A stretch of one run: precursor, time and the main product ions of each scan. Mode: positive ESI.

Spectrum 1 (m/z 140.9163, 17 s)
major (>15%):
56.9644 95.9186
minor (<15%):
55.9557 58.9579 60.9888 97.9158 112.9183

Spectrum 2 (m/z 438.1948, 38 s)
major (>15%):
55.0440 57.0223 73.0520 80.0371 81.0206 116.9225 119.0165 136.0360 160.0320 171.0334 174.0456 187.0497 188.0598 198.0467 216.0504
minor (<15%):
53.0269 56.0371 56.0480 58.0246 69.0195 70.0529 71.0373 109.0358 109.0631 135.0417 141.9733 182.0295 234.0511

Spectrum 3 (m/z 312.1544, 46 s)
major (>15%):
53.0282 55.0066 56.0376 81.0168 136.9941
minor (<15%):
57.0225 58.0138 58.0528 59.0354 65.0228 71.0449 74.0443 75.0450 86.0391 87.0366 89.9495 103.0342 106.0403 106.9902 108.0245 109.0062 115.0303 118.9615 137.9956 143.0292 173.0366 181.0401 249.0714

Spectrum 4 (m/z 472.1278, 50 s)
major (>15%):
58.0524 162.9631 174.9320 177.9700 178.9559 185.9760 226.9793 239.9699 240.9574 244.9979 267.9623 281.9719 295.9480 297.0171
minor (<15%):
56.0382 179.9562 186.9605 199.9855 214.9905 238.9627 241.9545 241.9851 243.0194 247.0096 251.9690 252.9965 297.9793 298.0172

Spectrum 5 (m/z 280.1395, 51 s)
major (>15%):
67.0131 69.0318 70.0501 71.0455 81.0282 92.0029 93.0157 94.0221 109.0357 119.0111 120.0194 121.0267 122.0344
minor (<15%):
53.0291 55.0196 55.0291 56.0430 67.0240 84.0487 90.0304 95.0271 95.0433 96.0331 118.0190 123.0341 140.0180 148.0280 164.0587

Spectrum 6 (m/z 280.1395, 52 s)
major (>15%):
53.0267 55.0166 67.0130 68.0220 77.0189 79.0086 93.0124 94.0215 108.0186 119.0099 120.0174 122.0324 123.0400 147.0578 164.0548
minor (<15%):
54.0208 66.0052 71.0442 73.0099 78.0153 94.0033 96.0417 107.0086 121.0229 131.0257 148.0269 149.0347 162.0385

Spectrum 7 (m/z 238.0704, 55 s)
major (>15%):
53.0308 55.0092 56.0140 56.0403 81.0215 106.9971
minor (<15%):
50.0080 51.0138 54.0319 57.0229 63.0119 64.9913 66.0232 70.0527 72.9235 77.0277 78.0221 78.0328 95.0440 104.0314 114.0250 126.8728 140.0264 154.0398 156.0117 167.0430 181.0534 185.0346

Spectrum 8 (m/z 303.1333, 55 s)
major (>15%):
115.0364 116.0384 140.0274 167.0434 193.0460 195.0595 205.0445 206.0494
minor (<15%):
55.0107 55.0306 61.0173 67.0417 77.0250 81.0303 89.0242 91.0377 113.0206 114.0294 127.0356 141.0285 142.0397 151.0265 154.0405 168.0467 169.0488 179.0408 182.0513 194.0496

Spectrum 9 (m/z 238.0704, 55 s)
major (>15%):
51.0102 53.0275 55.0054 77.0221 81.0149 114.0077
minor (<15%):
54.0291 56.0395 57.0220 63.0091 65.0260 78.0163 79.0118 90.9971 93.0348 106.9885 115.0284 116.0211 127.0325 130.0376 132.0097 140.0217 141.0248 164.0176 167.0249

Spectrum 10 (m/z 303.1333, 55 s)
major (>15%):
115.0295 140.0191 167.0266 195.0462
minor (<15%):
54.0227 61.0141 77.0197 78.0160 78.0240 81.0171 113.0100 114.0200 116.0310 118.0366 128.0297 130.0362 141.0259 154.0296 168.0331 169.0376 181.0346 182.0433 193.0332 194.0354 205.0326 206.0388 207.0413 218.0420

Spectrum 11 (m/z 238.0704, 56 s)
major (>15%):
51.0123 53.0259 55.0047 81.0147 82.0154 106.9865 113.0108
minor (<15%):
56.0078 57.0179 58.0233 62.0025 63.0057 65.0236 67.0250 112.0041 114.0077 115.0086 115.0259 131.0303 134.0439 140.0180 154.0284 195.0169

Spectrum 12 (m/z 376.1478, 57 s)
major (>15%):
79.0126 103.0327 109.0504 116.0303 118.0397 171.0391 172.0518 198.0253
minor (<15%):
57.0205 61.0127 69.0233 77.0253 80.0319 81.0150 89.0177 99.0340 104.0344 120.0549 130.0163 130.0365 131.0381 143.0373 145.0515 145.0747 157.0329 163.0257 170.0525 231.0363

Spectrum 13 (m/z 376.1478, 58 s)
major (>15%):
53.0275 54.0211 57.0201 69.0420 91.0345 92.0136 101.0152 103.0339 106.9996 116.0211 118.0421 130.0365 133.0180 143.0280 157.0343 159.0712 170.0343 172.0460 183.0220 198.0640 209.0498 234.0487
minor (<15%):
56.0388 58.0231 131.0071 134.0496 145.0444 198.0320

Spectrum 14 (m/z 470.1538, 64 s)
major (>15%):
74.0452 85.0635 97.0574 108.0253 109.0089 131.0668 134.0350 138.0009 154.0712 160.9636 172.0484 198.0897 200.0803 204.0489 240.9767 243.0320 266.0661 294.9548 295.9720
minor (<15%):
179.0103 218.0172

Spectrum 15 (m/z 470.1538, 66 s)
major (>15%):
58.0235 97.0602 124.0794 137.0035 138.0042 139.0120 144.9585 197.9941 217.0205 240.0713 240.9721 297.0422
minor (<15%):
58.0563 100.0593 108.0408 130.0420 196.9741 246.0309 313.0193

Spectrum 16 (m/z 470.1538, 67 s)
major (>15%):
58.0189 97.0646 106.0498 115.0371 136.0193 138.1471 142.0429 154.0681 163.0739 182.0521 189.0717 194.0759 234.0562 234.0903 243.0568 297.9795 325.9660
minor (<15%):
136.9994 152.0826 159.9730 180.1686 324.0730

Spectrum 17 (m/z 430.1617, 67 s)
major (>15%):
58.0584 81.0240 137.0075
minor (<15%):
53.0321 54.0355 55.0106 56.0430 57.0269 58.0244 59.0414 70.0579 75.0809 82.0256 84.0342 85.0350 85.0660 86.0510 97.0642 101.0597 107.0001 108.0039 109.0151 136.0235 138.0102 139.0098 141.0874

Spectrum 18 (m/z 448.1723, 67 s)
major (>15%):
58.0574 81.0237 109.0142 137.0066
minor (<15%):
53.0308 55.0104 56.0423 57.0258 57.0454 59.0413 74.0509 82.0267 84.0332 85.0654 101.0583 106.9977 110.0204 111.0779 113.0566 113.0897 120.0626 136.0249 138.0121 141.0835 164.0523 194.0141 194.0575 201.0779

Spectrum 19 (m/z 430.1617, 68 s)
major (>15%):
58.0581 81.0229 109.0139 137.0058
minor (<15%):
51.0152 53.0312 55.0108 56.0424 57.0279 68.0409 71.0618 75.0847 82.0267 84.0329 84.0705 85.0184 85.0660 86.0485 101.0556 106.9988 107.0353 110.0175 114.0739 138.0100 146.0358 192.0462 194.0549 254.0017

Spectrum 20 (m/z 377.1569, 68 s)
major (>15%):
120.0361 122.0550 134.0533 149.0290 176.0332 201.0386 216.0616 217.0629
minor (<15%):
54.0279 94.0271 94.0436 95.0327 95.0502 96.0412 109.0603 110.0539 120.0025 124.0358 132.0382 136.0161 147.0483 148.0332 159.0408 161.0586 173.0509 174.0556 200.0276 202.0442

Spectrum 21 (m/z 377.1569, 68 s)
major (>15%):
95.0448 120.0256 120.0374 149.0261 201.0374 202.0456 216.0575
minor (<15%):
56.0390 68.0391 82.0169 93.0319 94.0550 121.0218 123.0217 136.0715 146.0363 147.0409 149.0663 160.0271 161.0577 172.0354 175.0381 182.0309 188.0616 189.0369 200.0264 212.0241 217.0573

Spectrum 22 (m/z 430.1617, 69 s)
major (>15%):
56.0411 58.0557 81.0221 109.0135 137.0034
minor (<15%):
53.0312 55.0084 57.0241 74.0470 75.0806 82.0239 84.0322 84.0669 85.0620 86.0448 93.0275 101.0568 106.9967 107.9987 136.0179 138.0075 139.0049 140.0967 141.0798 164.0500 194.0544 204.0445 425.6699

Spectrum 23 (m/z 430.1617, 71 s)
major (>15%):
55.0113 56.0430 58.0598 81.0241 86.0506 109.0167 137.0085
minor (<15%):
53.0332 57.0256 59.0427 74.0557 84.0355 84.0709 98.0468 101.0593 107.0014 111.0778 121.0152 136.0253 138.0126 140.1023 141.0850 142.0711 153.0463 173.0528 193.0432 194.0541 232.0690

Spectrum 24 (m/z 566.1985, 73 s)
major (>15%):
136.9871 194.0280
minor (<15%):
53.0279 55.0039 56.0351 57.0176 58.0488 70.0451 74.0407 81.0109 82.9889 84.0215 85.0523 86.0372 96.0198 101.0449 102.0439 106.9825 109.0010 113.0399 115.0569 137.9889 140.0776 141.0657 159.0721 192.0108 195.0324 233.0306

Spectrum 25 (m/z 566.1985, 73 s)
major (>15%):
74.0411 136.9874 194.0302
minor (<15%):
53.0251 55.0032 56.0350 57.0185 58.0514 75.0208 75.0711 84.0221 85.0238 85.0545 86.0397 108.9999 113.0776 115.0557 136.0373 137.9902 138.9904 141.0659 147.9968 151.0427 158.0859 174.0272 192.0156 195.0289 233.0321

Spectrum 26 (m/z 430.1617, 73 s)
major (>15%):
58.0499 81.0126 109.0015 136.9872
minor (<15%):
53.0231 55.0037 55.0375 56.0063 56.0354 59.0551 65.0204 70.0451 74.0405 75.0698 84.0237 85.0649 86.0382 92.0321 101.0417 102.0477 106.9851 110.0001 116.0266 137.9904 138.9884 140.0763 164.0283 190.0316

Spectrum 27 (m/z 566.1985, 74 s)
major (>15%):
58.0679 74.0649 137.0330 194.0950
minor (<15%):
53.0405 56.0530 57.0366 68.0509 70.0689 75.0956 81.0393 84.0500 86.0647 98.0881 101.0772 109.0348 113.0778 114.0606 115.0946 138.0372 140.1264 141.1122 150.0630 166.0634 174.0853 192.0774 195.1024 270.1148

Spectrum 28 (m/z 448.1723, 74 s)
major (>15%):
74.0649 137.0327
minor (<15%):
53.0420 55.0206 56.0519 57.0365 58.0690 79.0210 81.0376 82.0412 84.0486 86.0648 107.0173 109.0354 113.0823 114.1084 115.0910 138.0369 141.1059 193.0733 194.0918

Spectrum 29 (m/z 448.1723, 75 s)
major (>15%):
74.0428 136.9913
minor (<15%):
53.0257 55.0042 56.0362 57.0200 58.0521 75.0443 81.0146 86.0410 106.9879 109.0022 115.0589 137.9933 138.9987 194.0345

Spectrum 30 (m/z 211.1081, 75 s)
major (>15%):
53.0418 55.0209 81.0372
minor (<15%):
51.0267 56.0236 58.0686 63.0254 71.0747 76.0324 77.0432 79.0220 80.0244 82.0400 91.0227 107.0216 114.0565

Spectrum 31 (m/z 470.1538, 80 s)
major (>15%):
57.0588 69.0586 70.0524 109.0313 116.0292 117.0352 119.0413 119.0634 123.0387 129.0358 130.0468 136.9945 159.9710 168.0332 169.0399 177.9731 182.0987 183.0470 184.9834 217.0345 237.0823 239.9767 240.9645 240.9844 261.0565 316.0840 320.0990 338.0536

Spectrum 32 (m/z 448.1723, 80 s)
major (>15%):
74.0418 136.9899
minor (<15%):
53.0255 55.0047 56.0358 58.0500 75.0747 81.0133 82.0166 86.0361 106.9836 109.0011 110.0031 137.9946 147.9986 249.0313

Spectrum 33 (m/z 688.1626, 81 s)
major (>15%):
60.0304 123.0156 136.9908 150.0191 178.0078 224.0017
minor (<15%):
70.0089 81.0134 106.0241 106.9909 109.0040 111.0264 116.0083 132.0083 136.0061 137.9932 151.0255 157.0212 179.0110 181.0066 216.0556 225.0028 226.0014 237.1124 244.0328 244.0461 292.0023 319.0421

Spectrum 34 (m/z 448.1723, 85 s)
major (>15%):
74.0742 81.0481 137.0491
minor (<15%):
51.0330 53.0483 55.0277 55.0665 56.0601 57.0441 58.0766 59.0595 70.0415 71.0755 71.0980 75.1071 79.0303 84.0588 87.0761 98.1121 107.0323 109.0483 130.0871 138.0517 161.0775 175.1313 192.1081 194.1212 370.1554

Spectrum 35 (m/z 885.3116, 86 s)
major (>15%):
137.0008 303.0647 438.0771 439.0756
minor (<15%):
56.0407 162.9916 176.0406 192.0330 194.0499 202.0324 218.0254 219.0608 245.0324 255.0045 259.0513 276.0959 277.0729 280.9818 285.0598 294.0943 302.0790 312.0103 338.0273 364.0066 383.0447 420.0758 421.0593 437.0801

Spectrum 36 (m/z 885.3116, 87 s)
major (>15%):
136.9961 255.0006 285.0490 303.0593 438.0624 439.0641
minor (<15%):
56.0389 141.0744 192.0270 193.0610 194.0434 202.0477 218.0182 219.0514 220.0158 245.0266 246.0114 247.0426 259.0431 263.0300 280.9728 294.0865 302.0753 337.0324 420.0524 421.0447 437.0613 557.0475

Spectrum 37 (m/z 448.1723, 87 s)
major (>15%):
56.0362 74.0417 136.9910
minor (<15%):
53.0259 55.0046 55.0387 55.9986 57.0192 58.0147 58.0504 59.0355 75.0491 75.0731 81.0137 82.0204 84.0247 86.0397 90.0123 106.9868 109.0041 117.0445 120.0550 137.9927 138.9959 194.0419 197.0603 216.0309 260.0110

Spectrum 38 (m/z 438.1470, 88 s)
major (>15%):
56.0357 57.0202 106.9855 107.0028 111.0447 127.0232 134.9921 136.9891 146.9880 161.9951 162.9800 191.9965 199.0074 202.0163 218.0056 227.0047 254.9819
minor (<15%):
56.0004 58.0493 81.0125 130.0302 131.9934 136.0048 146.0078 224.9815 225.9828 229.0153 252.9644

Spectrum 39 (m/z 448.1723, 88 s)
major (>15%):
74.0416 81.0131 136.9885
minor (<15%):
53.0248 55.0038 56.0353 58.0131 58.0500 70.0489 71.0418 75.0725 82.0134 83.0396 86.0377 92.0244 96.0531 101.0468 106.9872 109.0020 123.0100 137.9898 164.0302 167.0209 169.0236 173.0240 186.0861 194.0318 244.0352

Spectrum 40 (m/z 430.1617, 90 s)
major (>15%):
56.0333 58.0501 81.0131 106.9854 108.9994 136.9874
minor (<15%):
53.0253 55.0031 55.9983 58.0128 68.0305 74.0408 84.0228 85.0551 86.0371 91.0294 93.0452 97.0472 98.0385 105.0036 110.0017 114.0731 137.9894 142.0283 147.0014 179.0051 204.0256 207.0173

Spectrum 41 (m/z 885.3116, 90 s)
major (>15%):
136.9864 194.0301 218.0014 285.0280 302.0489 303.0352 438.0333 439.0338
minor (<15%):
74.0429 84.0238 84.0559 141.0630 176.0289 192.0150 193.0451 196.0319 202.0164 219.0365 220.0116 245.0074 254.9769 259.0185 280.9494 294.0656 420.0235 421.0245 437.0345 440.0378

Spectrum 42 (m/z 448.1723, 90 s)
major (>15%):
74.0450 81.0176 109.0073 136.9962
minor (<15%):
53.0274 54.0302 55.0069 56.0385 58.0544 75.0754 82.0186 82.0490 84.0258 86.0424 91.0337 97.0346 98.0446 99.0471 106.9909 110.0065 131.0374 132.0601 137.9985 140.0768 146.0352 152.0123 181.0402 194.0384

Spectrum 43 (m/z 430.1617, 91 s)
major (>15%):
58.0558 81.0213 137.0028
minor (<15%):
53.0318 55.0096 56.0416 57.0250 67.0442 70.0513 71.0397 84.0293 84.0673 86.0465 94.0231 101.0542 103.0370 106.9974 109.0129 110.0150 117.0396 123.0464 128.0229 138.0045 141.0773 202.0114 218.0253 234.0555 320.3267

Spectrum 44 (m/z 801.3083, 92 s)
major (>15%):
137.0223 194.0809 218.0934 258.1220 275.1494 336.1979 349.2305 393.2589 394.2613 529.2712
minor (<15%):
75.0904 138.0242 176.0811 190.0960 191.1022 219.0946 220.1053 234.1202 234.1425 247.1567 259.1235 274.1639 276.1524 291.1812 331.2215 337.2016 395.2604 411.1578

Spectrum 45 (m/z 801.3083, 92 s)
major (>15%):
190.0937 194.0788 218.0902 275.1511 331.2240 336.1987 393.2582
minor (<15%):
56.0467 137.0266 158.1300 176.0785 195.0779 218.1246 220.1084 234.1202 234.1445 244.1041 247.1510 258.1182 267.1749 276.1493 292.2034 332.2073 337.2084 349.2285 350.2433 394.2591 529.2705

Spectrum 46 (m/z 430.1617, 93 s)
major (>15%):
56.0366 58.0518 81.0145 109.0029 136.9926
minor (<15%):
53.0269 55.0048 57.0215 59.0522 69.0529 70.0524 75.0719 77.0214 82.0149 84.0259 85.0578 91.0331 98.0574 106.9877 110.0063 113.0432 118.0393 136.0063 137.9944 141.0881 148.0053 156.0440 192.0178

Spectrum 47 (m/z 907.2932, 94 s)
major (>15%):
198.1210 316.1237 317.1284 334.1352 342.1219 454.1138 460.1266 461.1227
minor (<15%):
137.0188 141.0977 154.0954 159.0026 180.1054 194.0836 215.0767 216.0256 216.0792 272.1032 277.0275 298.0988 319.0803 343.1239 403.0727 442.1100 452.1346 454.1355 462.1362 478.1321

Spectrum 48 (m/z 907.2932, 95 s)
major (>15%):
198.1193 215.0751 316.1239 317.1237 334.1357 342.1201 343.1227 460.1260
minor (<15%):
141.0984 159.0048 216.0206 216.0794 228.1330 259.0791 277.1136 290.1110 298.0927 321.0130 335.1339 341.1270 377.0874 442.1150 452.1493 454.1167 461.1211 461.1422 478.1334 635.2452

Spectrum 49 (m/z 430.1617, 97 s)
major (>15%):
58.0495 81.0123 136.9867
minor (<15%):
53.0242 55.0023 56.0336 57.0175 58.0142 58.0235 68.0318 75.0713 82.0140 84.0222 84.0597 92.0309 94.0378 98.0337 106.9845 108.0147 108.9989 116.0191 118.0341 137.9890 148.0033 150.0139 161.0261 185.9886 284.0048

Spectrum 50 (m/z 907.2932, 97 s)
major (>15%):
198.0683 215.0191 316.0410 317.0427 334.0475 342.0304 460.0064 461.0058
minor (<15%):
120.0483 142.0143 180.0589 194.0318 218.0022 262.0224 298.9950 303.0286 343.0315 344.9679 362.0475 377.9870 415.9832 435.9877 441.9928 452.0086 453.9966 462.0045 478.0115 595.9759

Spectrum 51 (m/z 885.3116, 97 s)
major (>15%):
136.9877 303.0384 438.0361 439.0355
minor (<15%):
56.0356 58.0503 101.0420 162.9756 176.0251 184.0547 193.0465 194.0307 218.0078 219.0358 220.0040 245.0096 245.9902 254.9819 259.0235 280.9553 285.0297 286.0320 302.0435 304.0409 383.0066 420.0276 437.0373 440.0433

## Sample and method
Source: Antarctic bacteria
Acquired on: Agilent QTOF
Medium: YES
Treatment: lipopolysaccharide (LPS)
Project: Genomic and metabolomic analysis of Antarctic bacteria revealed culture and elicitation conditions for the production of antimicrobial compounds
